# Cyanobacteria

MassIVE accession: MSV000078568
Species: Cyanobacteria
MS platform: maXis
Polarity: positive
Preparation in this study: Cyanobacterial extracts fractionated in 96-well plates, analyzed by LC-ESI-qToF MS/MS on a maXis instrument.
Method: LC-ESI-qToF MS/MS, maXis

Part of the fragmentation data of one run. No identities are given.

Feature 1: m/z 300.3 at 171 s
Product m/z	Abundance
300.3	100
140.1	11
163.0	6
263.7	6
185.1	5
241.0	4
258.2	4
293.6	4
235.2	4
132.1	4
227.2	4
103.1	4
183.1	4
209.1	4
221.1	4
283.0	4
216.0	3
257.2	3
261.6	3
264.2	3
123.1	3
236.2	3

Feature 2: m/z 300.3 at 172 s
Product m/z	Abundance
300.3	100
140.1	13
263.7	7
231.0	5
223.1	5
171.1	5
276.0	4
127.1	4
292.3	4
149.1	3
222.0	3
246.9	3
257.2	3
190.0	3
268.6	3
220.9	3
102.0	3
123.1	3
209.9	3
235.2	3
244.2	3
143.6	3

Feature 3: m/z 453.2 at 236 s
Product m/z	Abundance
453.2	100
374.9	5
116.9	5
352.9	4
316.9	4
364.0	3
392.9	3
350.9	3
315.1	3

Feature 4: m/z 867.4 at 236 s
Product m/z	Abundance
453.2	100
454.2	29
455.2	16
437.2	6
739.7	5
161.0	5
438.2	5
302.2	5
434.9	5
734.7	5
379.2	4
441.2	4
804.7	4
456.2	4
623.7	4

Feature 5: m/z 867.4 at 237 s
Product m/z	Abundance
453.2	100
454.2	32
455.2	20
456.2	11
684.2	7
740.3	6
799.3	5
551.8	5
598.9	5
624.7	5
438.2	5
302.2	5
101.9	4
457.1	4
457.9	3

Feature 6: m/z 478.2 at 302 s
Product m/z	Abundance
478.2	100
334.2	6
437.3	6
475.3	6
376.9	5
209.0	5
256.9	5
216.9	5
476.3	5

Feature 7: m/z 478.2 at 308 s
Product m/z	Abundance
478.2	100
478.1	2
147.0	2
186.1	2
373.4	1
227.0	1
131.8	1
204.3	1
476.3	1
285.9	1
166.0	1
428.2	1
434.9	1
478.5	1
380.3	1
381.9	1
341.2	1
301.2	1
402.2	1
382.9	1
448.5	1
458.1	1

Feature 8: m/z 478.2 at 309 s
Product m/z	Abundance
478.2	100
145.6	2
411.3	2
478.5	2
252.9	2
442.2	2
478.4	2
367.9	2
437.1	2
455.4	1
403.8	1
373.0	1
474.7	1
327.2	1
376.9	1
478.3	1

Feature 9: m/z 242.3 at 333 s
Product m/z	Abundance
242.3	100
163.0	13
100.9	10
133.1	8
240.4	7
204.4	7
195.2	6
231.2	6
113.1	6
223.5	6
51.3	6
159.0	5
181.0	5
209.9	5
225.6	5

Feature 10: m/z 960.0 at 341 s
Product m/z	Abundance
960.0	100
891.3	10
462.5	10
262.9	9
868.3	9
893.4	9
858.8	9
407.2	9
867.6	8
697.7	8
810.8	8
800.7	7
692.7	7
891.7	7
876.0	7
893.9	7
960.1	7
891.8	7
686.4	6

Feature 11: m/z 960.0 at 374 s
Product m/z	Abundance
960.0	100
806.6	8
827.3	8
897.2	7
301.2	7
798.5	7
917.4	7
577.0	7
887.3	7
654.7	6
664.4	6
860.6	6
226.9	5
494.3	5

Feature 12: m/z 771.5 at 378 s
Product m/z	Abundance
771.5	100
226.9	10
362.9	9
239.1	8
195.0	8
685.8	7
411.1	7
420.2	7
678.8	7
617.2	7
672.2	7
216.9	7
451.2	7
636.1	7
441.3	6
452.8	6
498.9	6
692.7	6
542.8	6
678.7	6
430.9	6
533.8	6

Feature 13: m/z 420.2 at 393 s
Product m/z	Abundance
420.3	100
420.2	63
301.5	38
189.0	30
323.2	30
329.7	30
368.3	29
119.1	26
297.2	26
133.0	24
350.9	24
293.1	24
272.4	23
349.2	23
333.2	16

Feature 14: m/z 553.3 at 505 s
Product m/z	Abundance
553.3	100
419.2	16
530.3	10
553.1	9
551.3	9
208.1	8
484.8	8
159.0	7
330.0	7
432.8	7
532.7	7
533.3	7
247.2	7
362.2	7
507.5	7
227.0	5
551.4	5

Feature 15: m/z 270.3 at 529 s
Product m/z	Abundance
270.3	100
270.3	10
183.4	8
252.3	7
158.9	6
270.2	6
246.0	6
267.3	6
91.0	6
188.0	6
192.0	6
251.2	5
254.9	5

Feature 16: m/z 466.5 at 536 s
Product m/z	Abundance
466.5	100
214.2	11
188.1	11
270.3	10
353.3	9
443.2	9
205.1	8
268.3	8
108.0	7
242.3	7
421.2	7
466.8	7
135.1	7
187.1	7
433.4	7
191.2	7
243.3	6
362.9	6

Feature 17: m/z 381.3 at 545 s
Product m/z	Abundance
381.3	100
313.2	4
378.4	4
381.2	4
301.2	4
227.0	4
159.0	4
341.2	4
379.3	4
381.3	4
145.9	4
161.9	4
270.3	4

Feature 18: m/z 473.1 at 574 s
Product m/z	Abundance
471.1	100
473.1	39
172.1	37
116.1	14
473.3	10
471.4	9
435.0	9
117.1	9
472.8	8
201.0	8
111.7	8
395.2	8
471.0	8
118.0	7
159.0	7
174.1	7
286.5	7
288.0	7
173.1	6

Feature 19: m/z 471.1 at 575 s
Product m/z	Abundance
471.1	100
471.3	12
172.1	12
288.0	11
471.3	10
468.5	10
128.2	9
116.1	9
286.0	9
189.2	8
173.1	8
85.6	8
135.1	7
145.1	7
208.1	7
364.4	7
200.9	7
315.9	6
336.9	6
348.2	6
431.2	6
117.0	6

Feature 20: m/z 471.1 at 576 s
Product m/z	Abundance
471.1	100
172.1	30
268.0	14
468.5	14
116.1	10
244.3	10
471.3	10
266.0	9
471.0	9
128.2	8
228.1	8
133.0	8
203.6	7
429.0	7
469.4	6
284.4	6
443.8	6
471.4	6
385.8	6
396.2	6
159.0	6
173.9	6

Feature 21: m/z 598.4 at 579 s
Product m/z	Abundance
598.4	100
227.0	14
598.8	10
595.9	10
471.3	9
596.4	9
598.7	9
265.2	9
587.9	8
229.0	8
302.8	8
596.2	7
312.3	7
485.4	7
159.0	6

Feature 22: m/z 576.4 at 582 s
Product m/z	Abundance
576.4	100
574.4	21
164.1	10
511.3	8
227.0	8
510.9	8
565.9	7
507.1	7
576.1	7
576.3	7
307.2	7
439.8	7
565.4	7
573.9	7
215.1	7
544.8	7
320.9	6
442.9	6
210.1	6
573.6	6
556.8	6
228.0	6

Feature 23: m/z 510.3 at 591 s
Product m/z	Abundance
510.3	100
508.6	59
510.6	9
227.0	6
172.1	6
468.2	6
409.7	5
262.9	5
499.9	5
499.6	5
323.0	5
397.2	5
492.2	5
253.3	5
329.2	5
330.9	4
337.0	4
470.4	4
270.3	4
421.4	4
426.8	4
510.5	4

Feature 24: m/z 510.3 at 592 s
Product m/z	Abundance
508.6	100
510.3	96
510.6	20
442.9	16
499.9	15
499.4	11
508.4	11
133.1	10
293.1	10
256.3	10
195.9	10
490.0	9
508.6	9
177.1	9
471.8	9
159.0	8
489.8	8
227.0	8
471.1	8
474.8	8
493.5	8
252.9	8

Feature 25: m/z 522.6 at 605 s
Product m/z	Abundance
522.6	100
270.3	5
520.6	5
184.9	4
496.4	3
271.3	3
252.9	3
133.1	3
523.0	3
388.9	2
520.4	2
481.2	2
498.9	2
519.8	2
413.3	2
456.8	2
521.1	2

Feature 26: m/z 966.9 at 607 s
Product m/z	Abundance
495.3	100
494.6	82
495.6	34
496.3	30
227.0	12
966.9	12
159.0	11
496.6	9
362.9	8
420.9	8
495.4	8
305.2	8
494.8	8
488.8	7
495.0	7
492.5	7
561.9	7
496.2	7
891.3	7
356.9	7
695.9	7
540.8	6

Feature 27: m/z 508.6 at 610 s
Product m/z	Abundance
508.6	100
508.7	9
493.6	8
272.8	8
284.3	7
360.3	7
395.2	7
226.9	7
493.7	7
443.1	7
471.8	7
216.9	7
238.9	7
217.8	6
381.1	6
185.9	6
270.3	6
506.6	6
113.0	6
443.0	6
443.9	6
471.7	5

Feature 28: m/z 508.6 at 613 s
Product m/z	Abundance
508.6	100
227.0	13
271.3	9
256.3	8
453.8	8
465.8	8
301.2	7
364.8	7
505.3	7
160.1	7
348.3	7
505.3	7
506.6	7
426.1	6
201.0	6
185.9	6
364.1	6
492.5	5

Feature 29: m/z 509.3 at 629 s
Product m/z	Abundance
509.3	100
509.6	78
306.9	24
227.0	24
187.2	12
374.9	12
306.3	12
184.9	11
317.7	11
142.0	11
256.3	11
507.4	11
509.4	11
263.1	11
265.0	11
329.2	11
473.5	11
378.9	10
307.9	10
177.1	10
256.3	9
439.1	9

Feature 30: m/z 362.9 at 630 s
Product m/z	Abundance
227.0	100
159.0	33
184.9	10
120.6	9
363.2	9
122.1	8
161.8	8
138.1	7
228.9	7
361.2	7
348.2	7
361.2	7

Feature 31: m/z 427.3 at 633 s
Product m/z	Abundance
226.9	100
159.0	20
425.5	16
427.3	15
427.2	12
425.3	11
242.8	7
424.5	7
181.3	7
374.1	7
427.3	5

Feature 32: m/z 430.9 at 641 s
Product m/z	Abundance
227.0	100
159.0	31
228.0	17
362.9	9
320.9	7
292.9	7
160.0	7
229.0	6
353.2	6
387.2	6
431.3	6
270.6	6
150.0	6
227.4	5
318.9	5
429.3	5
431.2	5
251.1	5

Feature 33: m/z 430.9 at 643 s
Product m/z	Abundance
227.0	100
159.0	16
229.0	13
326.9	11
362.9	7
428.4	7
361.3	7
226.0	7
228.0	7
62.8	7
250.9	7
428.2	6
428.3	6
252.9	6
431.2	6
160.0	6
320.9	6
390.4	6
427.3	6
387.2	5
431.3	5
184.9	5

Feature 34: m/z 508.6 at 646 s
Product m/z	Abundance
508.6	100
306.9	12
441.3	11
242.9	7
267.0	5
506.4	5
471.8	5
254.3	4
439.1	4
172.9	4
256.3	4
439.8	4
343.0	4
373.2	4
441.2	4
320.9	4
506.5	4
238.9	4
439.1	4
242.3	4
443.3	4
442.3	3

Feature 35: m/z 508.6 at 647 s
Product m/z	Abundance
508.6	100
441.3	10
58.3	9
506.6	8
381.3	6
508.7	6
226.9	6
284.3	6
471.1	6
276.8	5
270.3	5
162.9	5
465.8	5
369.9	5
505.8	5
296.0	5
443.3	5
506.5	5
306.9	5
394.2	5
307.0	5
184.9	4

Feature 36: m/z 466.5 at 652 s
Product m/z	Abundance
466.5	100
226.9	20
362.9	13
259.9	12
464.5	10
466.7	10
463.3	9
329.3	9
54.7	9
371.3	9
271.0	8
427.3	8
466.3	8
214.3	8
217.9	8
400.2	8
320.9	8
329.2	8
242.3	8
400.3	8
301.2	7
353.3	7

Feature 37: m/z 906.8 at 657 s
Product m/z	Abundance
227.0	100
634.9	41
770.8	32
498.9	27
702.9	22
703.9	15
159.0	15
294.9	14
362.9	13
228.0	13
363.9	13
494.6	12
903.6	11
906.8	11
836.3	10
566.9	9
271.0	9
651.5	9
123.2	9
253.9	9
293.0	8
581.8	8

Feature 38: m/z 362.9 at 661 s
Product m/z	Abundance
227.0	100
159.0	71
91.0	13
229.0	12
91.0	11
158.5	9
363.3	9
297.0	8
228.0	8
361.2	8
263.1	7
362.8	7
60.1	7
361.3	7
360.3	6
306.2	6
360.2	6
361.0	6
363.2	5
363.2	4

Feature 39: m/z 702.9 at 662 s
Product m/z	Abundance
227.0	100
430.9	85
159.0	33
362.9	24
498.9	21
566.9	16
431.9	11
91.0	11
257.5	10
133.9	10
294.9	10
702.6	10
140.3	9
226.9	9
363.0	9
569.4	9
353.9	8
702.9	8
229.0	8
463.2	8
468.9	8
184.1	8

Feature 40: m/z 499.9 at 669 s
Product m/z	Abundance
227.0	100
159.0	32
496.6	28
362.9	23
320.9	12
430.9	11
497.6	9
295.9	9
228.0	8
497.8	7
364.9	7
499.8	7
227.3	6
287.0	6
301.2	6
252.9	6
294.9	6
91.0	6
496.5	6
500.3	5

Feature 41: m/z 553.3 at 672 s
Product m/z	Abundance
497.3	100
498.3	39
441.2	18
499.3	13
487.1	7
146.3	5
227.0	5
518.3	5
521.0	5
497.6	5
359.2	5
551.4	5
282.3	5
498.5	5
499.3	5
198.1	4
294.9	4
391.2	4
515.3	4
254.3	4
266.9	4
550.6	4

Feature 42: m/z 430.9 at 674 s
Product m/z	Abundance
227.0	100
159.0	18
294.9	13
429.3	9
228.0	9
431.2	8
203.0	8
250.9	8
362.9	7
428.7	7
362.2	7
160.0	6
252.9	6
91.0	6
429.3	6
182.9	5
182.9	5
320.9	5
227.5	5
428.3	4

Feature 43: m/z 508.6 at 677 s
Product m/z	Abundance
508.6	100
226.9	9
159.0	8
76.2	8
441.3	7
257.0	6
221.1	6
437.0	6
456.8	6
256.3	6
329.3	6
309.0	5
437.1	5
471.8	5
316.8	5
389.2	5
257.3	4
422.2	3

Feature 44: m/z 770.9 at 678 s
Product m/z	Abundance
227.0	100
498.9	37
362.9	27
159.0	26
430.9	23
566.9	23
431.9	9
702.9	9
468.9	8
500.0	7
161.2	7
312.5	6
567.8	6
770.8	6
103.4	6
565.0	6
413.2	6
432.2	6
218.9	6
567.9	6
770.7	6
768.8	5

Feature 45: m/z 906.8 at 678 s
Product m/z	Abundance
227.0	100
903.6	41
625.3	28
159.0	26
430.9	26
904.6	23
566.9	23
362.9	20
770.9	20
626.3	20
498.9	19
634.9	18
538.3	15
607.2	15
539.3	14
702.9	14
838.8	12
736.1	11
100.8	10
299.1	10
566.3	10
503.2	10

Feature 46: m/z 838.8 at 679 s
Product m/z	Abundance
227.0	100
702.9	38
430.9	32
634.9	26
566.9	26
770.8	18
362.9	15
498.9	15
159.0	12
488.9	11
228.0	10
567.9	10
125.1	9
507.1	8
226.4	8
301.2	7
704.8	7
756.7	7
751.3	7
229.0	7
363.9	7
499.9	7

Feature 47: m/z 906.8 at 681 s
Product m/z	Abundance
227.0	100
904.6	35
903.6	27
625.3	27
537.3	25
362.9	23
770.9	19
634.9	15
565.2	15
159.0	14
635.9	14
294.9	13
538.2	12
539.3	12
702.9	12
626.3	12
627.3	11
537.2	10
838.8	10
498.9	9
503.2	8
502.2	7

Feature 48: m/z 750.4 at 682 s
Product m/z	Abundance
709.4	100
710.4	67
711.4	50
712.4	24
747.9	19
227.0	16
275.2	13
709.5	12
746.8	12
430.9	11
719.0	10
346.8	9
727.4	9
748.9	9
282.3	9
578.5	9
745.8	9
747.6	9
294.9	8
625.9	8
159.0	8
271.0	8

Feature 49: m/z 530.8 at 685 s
Product m/z	Abundance
227.0	100
528.5	23
530.5	19
430.9	17
159.0	15
530.6	14
362.9	12
463.3	9
292.0	9
398.4	9
111.0	8
497.3	8
242.9	8
294.9	8
528.3	8
447.2	8
381.3	7
61.2	7
227.9	7
530.5	7
530.5	6

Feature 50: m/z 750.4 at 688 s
Product m/z	Abundance
709.4	100
710.4	62
711.4	61
712.4	22
693.3	6
713.4	5
653.3	4
747.9	4
746.8	3
750.4	2
227.0	2
655.3	2

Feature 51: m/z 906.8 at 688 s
Product m/z	Abundance
227.0	100
770.9	42
904.6	42
362.9	36
903.6	33
538.3	30
702.9	24
430.9	22
565.2	20
294.9	19
625.3	18
566.9	18
503.2	17
634.9	17
228.0	15
159.0	15
229.0	14
564.2	14
635.9	13
607.3	12
906.6	12
431.9	11

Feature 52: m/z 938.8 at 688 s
Product m/z	Abundance
227.0	100
362.9	22
566.9	21
159.0	18
702.9	15
924.5	14
498.9	14
634.9	12
501.9	10
452.5	10
565.3	9
352.9	9
575.2	9
668.3	9
537.2	8
625.4	8
626.2	8
771.8	8
834.5	8
934.8	8
936.5	8
420.9	8

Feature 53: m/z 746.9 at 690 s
Product m/z	Abundance
709.4	100
710.4	35
711.4	20
693.3	5
746.9	4
694.4	3
653.3	2

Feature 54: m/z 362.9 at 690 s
Product m/z	Abundance
159.0	100
227.0	99
160.0	10
361.2	9
361.2	8
363.2	7
361.2	7
360.2	7
161.0	6
141.4	5
360.3	5
319.9	5
187.0	5
360.4	5
363.2	4
112.2	4
305.2	4
229.0	4
177.0	4
228.0	3

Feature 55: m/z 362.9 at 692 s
Product m/z	Abundance
227.0	100
159.0	63
74.5	8
47.3	8
135.1	8
227.0	8
252.9	8
229.0	7
160.0	7
363.2	7
97.0	6
231.2	6
360.4	6
361.2	6
228.0	6
361.0	6
64.0	5
229.7	5
286.3	5

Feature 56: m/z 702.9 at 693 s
Product m/z	Abundance
227.0	100
430.9	78
159.0	42
498.9	33
362.9	27
566.9	22
147.1	22
401.2	12
294.9	12
361.1	11
432.9	11
178.1	10
402.2	10
161.1	10
702.9	9
345.2	9
159.6	8
298.5	8
379.2	8
174.9	8
419.2	8
292.0	8

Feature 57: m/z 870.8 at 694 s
Product m/z	Abundance
227.0	100
362.9	18
566.9	17
702.9	16
634.9	15
159.0	13
870.7	11
498.9	10
567.9	10
599.1	9
433.3	9
239.2	8
693.7	8
795.0	8
700.1	8
431.1	7
671.0	7
832.3	7
319.2	7
834.3	7
867.6	7
868.7	7

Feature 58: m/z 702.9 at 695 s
Product m/z	Abundance
227.0	100
430.9	91
362.9	41
159.0	30
498.9	29
346.2	23
345.2	19
228.0	17
566.9	16
431.9	15
289.1	13
361.1	13
160.0	12
294.9	11
401.2	10
567.9	10
169.1	10
477.3	10
175.1	9
363.9	9
229.0	9
699.8	9

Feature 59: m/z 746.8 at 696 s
Product m/z	Abundance
709.4	100
710.4	31
711.4	12
693.4	5
746.8	3

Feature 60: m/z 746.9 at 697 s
Product m/z	Abundance
709.4	100
710.4	41
711.4	13
693.3	8
746.8	2
